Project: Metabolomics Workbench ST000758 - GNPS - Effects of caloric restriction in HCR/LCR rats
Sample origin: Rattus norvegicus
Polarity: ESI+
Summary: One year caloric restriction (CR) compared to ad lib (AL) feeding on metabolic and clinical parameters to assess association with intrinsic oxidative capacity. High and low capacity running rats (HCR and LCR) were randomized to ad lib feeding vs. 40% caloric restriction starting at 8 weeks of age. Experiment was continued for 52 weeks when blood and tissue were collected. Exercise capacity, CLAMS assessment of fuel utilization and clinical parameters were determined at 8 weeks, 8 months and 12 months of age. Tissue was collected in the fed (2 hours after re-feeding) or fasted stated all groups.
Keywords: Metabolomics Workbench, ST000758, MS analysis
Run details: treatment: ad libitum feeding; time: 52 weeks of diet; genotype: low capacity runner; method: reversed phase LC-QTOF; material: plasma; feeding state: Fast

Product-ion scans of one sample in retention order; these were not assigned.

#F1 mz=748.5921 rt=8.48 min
|m/z|intensité|
|---|---|
|135.1165|2.85|
|147.1159|3.06|
|161.1328|5.70|
|175.1483|2.95|
|184.0725|2.27|
|203.1741|3.64|
|243.2105|4.14|
|257.2289|4.04|
|287.2759|2.54|
|301.2182|3.94|
|317.2104|22.15|
|319.2266|3.70|
|335.2262|2.61|
|341.0926|4.26|
|345.2332|3.62|
|369.3498|21.83|
|370.3528|21.65|
|371.3544|11.50|
|383.3652|33.77|
|395.3663|14.03|
|397.3817|100.00|
|398.3815|4.64|
|563.4420|7.83|
|631.6346|3.39|
|685.5430|3.14|
|688.5909|4.92|
|713.5833|42.82|
|731.5950|21.39|

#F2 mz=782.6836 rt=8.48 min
|m/z|intensité|
|---|---|
|88.1136|34.88|
|102.1286|99.39|
|149.1350|7.21|
|184.0726|100.00|
|313.2761|6.97|
|351.1723|8.85|
|367.3218|13.58|
|369.3508|84.85|
|370.3529|12.12|
|371.3476|12.14|
|397.3818|30.60|
|455.3532|10.08|
|483.3737|10.38|
|509.3816|45.70|
|565.5001|7.49|
|605.5484|17.44|
|647.5521|9.01|
|664.5637|8.12|
|682.5234|9.25|
|687.5737|10.32|
|722.5354|31.75|
|747.5475|15.06|
|747.5804|6.46|
|747.6238|12.91|
|747.6540|13.99|
|765.6124|13.07|
|765.6442|16.34|
|780.1217|8.80|

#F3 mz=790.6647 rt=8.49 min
|m/z|intensité|
|---|---|
|88.1136|6.22|
|184.0719|3.88|
|265.2454|0.52|
|339.2965|0.78|
|369.3520|1.31|
|463.3406|1.74|
|489.3566|2.02|
|491.3661|4.01|
|493.3896|1.04|
|503.3709|1.24|
|517.3893|12.63|
|532.4001|0.57|
|551.5011|5.32|
|577.5162|2.59|
|601.5135|0.70|
|603.5347|1.29|
|605.5420|0.70|
|631.5581|0.53|
|730.6221|0.62|
|755.6075|0.88|
|773.6275|12.70|
|788.0657|1.49|
|790.6541|100.00|

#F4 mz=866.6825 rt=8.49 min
|m/z|intensité|
|---|---|
|369.3442|5.12|
|507.3897|3.48|
|537.4805|12.16|
|543.3998|2.70|
|561.4512|3.21|
|567.4074|11.05|
|569.4174|12.62|
|571.4275|2.31|
|573.4772|2.78|
|575.4737|18.95|
|589.4540|2.35|
|589.4792|11.13|
|593.4070|5.79|
|601.5148|25.39|
|627.5453|4.12|
|631.5569|3.40|
|707.5792|11.05|
|778.6245|2.16|
|779.5975|2.16|
|789.3217|2.72|
|806.5400|6.04|
|806.5745|2.75|
|831.6228|5.02|
|831.7137|13.57|
|848.6567|2.82|
|849.6580|38.77|
|849.7446|2.82|
|866.6921|100.00|

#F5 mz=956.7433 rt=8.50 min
|m/z|intensité|
|---|---|
|491.3685|4.29|
|575.4984|12.74|
|577.5187|25.36|
|578.5156|8.60|
|579.5206|10.06|
|601.5170|4.17|
|603.5360|5.34|
|607.4672|4.14|
|617.5031|7.97|
|621.4773|9.32|
|627.5156|3.95|
|627.5341|3.57|
|638.4781|4.23|
|639.4979|11.77|
|641.5031|4.39|
|647.4950|7.51|
|664.4981|5.59|
|665.5063|18.50|
|796.6147|6.14|
|797.6110|6.74|
|807.6411|3.65|
|821.6745|3.62|
|863.7120|4.65|
|903.7370|83.61|
|907.7038|5.16|
|921.7420|100.00|
|939.7074|8.52|
|939.7413|13.13|

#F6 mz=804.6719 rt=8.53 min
|m/z|intensité|
|---|---|
|100.1118|2.14|
|102.1290|1.45|
|184.0747|1.18|
|313.2789|1.07|
|339.2996|1.03|
|357.1848|1.08|
|369.3501|2.61|
|375.1875|2.76|
|376.1912|3.17|
|393.1905|1.32|
|413.2672|1.18|
|414.2580|1.09|
|477.3600|0.98|
|503.3675|1.75|
|503.3837|3.56|
|505.3896|17.02|
|507.4032|3.20|
|530.3958|1.53|
|531.4025|33.40|
|577.5157|11.58|
|579.5239|2.42|
|603.5288|3.44|
|629.5372|1.06|
|670.6155|1.04|
|744.5666|1.71|
|786.6562|1.13|
|787.6403|33.40|
|804.6710|100.00|

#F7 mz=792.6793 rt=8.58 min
|m/z|intensité|
|---|---|
|88.1133|13.71|
|491.3724|7.25|
|493.3864|27.20|
|495.4026|4.27|
|519.4031|10.92|
|577.5176|4.14|
|603.5326|13.13|
|775.6403|2.73|
|790.1323|0.91|
|792.6771|100.00|

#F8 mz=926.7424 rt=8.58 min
|m/z|intensité|
|---|---|
|293.2093|4.92|
|299.2014|0.61|
|313.2724|1.19|
|337.2737|0.68|
|367.2470|1.09|
|515.3707|0.81|
|549.4805|1.86|
|573.4863|3.62|
|575.5007|18.55|
|576.5047|0.61|
|577.5164|0.99|
|599.5010|9.75|
|601.5187|2.43|
|605.4760|11.76|
|611.4693|1.66|
|627.4603|6.60|
|629.4750|18.09|
|631.4899|3.76|
|635.4635|3.44|
|637.4806|0.68|
|653.4753|8.03|
|655.4965|0.80|
|873.6945|2.54|
|891.7007|12.07|
|908.7187|1.17|
|908.7443|0.70|
|909.7141|10.69|
|926.7380|100.00|

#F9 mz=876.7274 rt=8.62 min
|m/z|intensité|
|---|---|
|275.2014|1.03|
|293.2101|13.45|
|549.4844|36.60|
|577.4400|26.68|
|603.4598|43.82|
|605.4753|39.94|
|631.4915|29.22|
|841.6833|5.96|
|859.5352|0.95|
|859.6951|19.87|
|876.7230|100.00|

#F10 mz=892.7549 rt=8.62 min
|m/z|intensité|
|---|---|
|277.2178|2.29|
|339.2906|0.84|
|369.3497|2.81|
|453.3601|0.78|
|491.3720|3.71|
|493.3795|0.76|
|549.4885|0.77|
|551.5048|0.69|
|563.5024|15.82|
|575.4628|11.21|
|577.5087|2.13|
|587.4649|0.76|
|589.4858|3.98|
|593.4129|1.17|
|595.4315|1.35|
|595.4587|0.69|
|601.4794|6.81|
|601.5245|1.50|
|615.4939|13.27|
|619.4445|1.12|
|733.5942|13.96|
|833.6195|0.78|
|839.7061|4.08|
|843.7040|1.26|
|857.7176|23.29|
|874.7413|0.71|
|875.6818|8.51|
|892.7489|100.00|

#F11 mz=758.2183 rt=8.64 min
|m/z|intensité|
|---|---|
|147.0653|1.04|
|149.0457|0.77|
|184.0730|3.01|
|207.0323|0.85|
|221.0840|3.13|
|225.0417|0.58|
|266.9992|0.76|
|281.0509|11.45|
|295.1033|0.70|
|299.0610|3.43|
|326.9657|1.51|
|341.0181|5.40|
|355.0716|5.17|
|359.0274|1.12|
|369.3535|2.09|
|415.0363|4.75|
|429.0897|7.54|
|503.1062|12.03|
|758.2202|100.00|

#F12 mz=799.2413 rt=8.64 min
|m/z|intensité|
|---|---|
|59.0631|8.91|
|113.1336|1.34|
|149.0235|14.93|
|150.0253|2.86|
|167.0317|7.03|
|168.0358|1.43|
|184.0720|6.67|
|261.1502|2.68|
|279.1610|6.68|
|280.1681|4.11|
|369.3546|6.02|
|391.2821|43.77|
|392.2857|29.27|
|397.3809|1.47|
|437.3245|1.93|
|438.3255|1.16|
|439.3431|1.55|
|517.3865|1.26|
|551.4843|1.30|
|605.5462|1.21|
|606.5355|3.94|
|698.5500|4.39|
|703.5499|2.93|
|717.5920|2.47|
|741.6042|2.01|
|764.6529|2.04|
|781.5533|1.55|
|799.2489|100.00|
